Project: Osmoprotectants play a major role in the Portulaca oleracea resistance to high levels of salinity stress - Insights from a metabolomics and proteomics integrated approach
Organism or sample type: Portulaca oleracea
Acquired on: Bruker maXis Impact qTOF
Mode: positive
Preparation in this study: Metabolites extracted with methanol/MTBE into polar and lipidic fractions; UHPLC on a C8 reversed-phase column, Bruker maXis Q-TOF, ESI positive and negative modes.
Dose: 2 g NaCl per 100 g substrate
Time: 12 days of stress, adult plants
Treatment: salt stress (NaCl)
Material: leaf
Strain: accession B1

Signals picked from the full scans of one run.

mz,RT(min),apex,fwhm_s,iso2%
470.332,14.55,8.3e2,11,-
923.012,14.57,1.1e3,95,-
1010.845,14.59,1.3e3,30,-
900.715,14.59,1.2e3,17,-
1014.797,14.59,1.1e3,30,-
739.538,14.59,9.4e2,21,-
1371.268,14.59,9.2e2,20,-
867.620,14.59,8.6e2,15,-
410.387,14.59,8.2e2,21,-
983.702,14.59,8.3e2,5,-
1378.231,14.59,8.1e2,19,-
523.863,14.59,8.0e2,10,-
489.806,14.60,1.2e3,13,-
677.624,14.60,1.1e3,27,-
1521.969,14.60,8.1e2,10,-
1392.198,14.61,1.5e3,18,-
697.660,14.61,9.8e2,21,-
1030.767,14.61,9.6e2,6,-
702.616,14.61,8.9e2,8,-
445.379,14.62,1.5e3,32,-
664.465,14.63,9.3e2,2,-
899.710,14.64,2.0e3,15,-
1393.202,14.64,1.5e3,24,-
760.221,14.64,9.7e2,6,-
424.896,14.64,8.4e2,7,-
1377.227,14.64,1.0e3,30,-
701.613,14.65,2.2e3,34,-
300.895,14.65,1.1e3,21,-
1261.971,14.65,9.8e2,8,-
1376.224,14.67,1.1e3,25,-
839.101,14.69,1.0e3,15,-
758.552,14.69,8.4e2,8,-
662.148,14.70,8.2e2,5,-
361.028,14.71,1.0e3,30,-
369.350,14.72,1.2e3,5,-
838.600,14.72,1.0e3,55,-
293.210,14.73,1.1e3,2,-
758.223,14.74,8.6e2,3,-
781.061,14.74,8.4e2,13,-
896.643,14.74,8.4e2,7,-
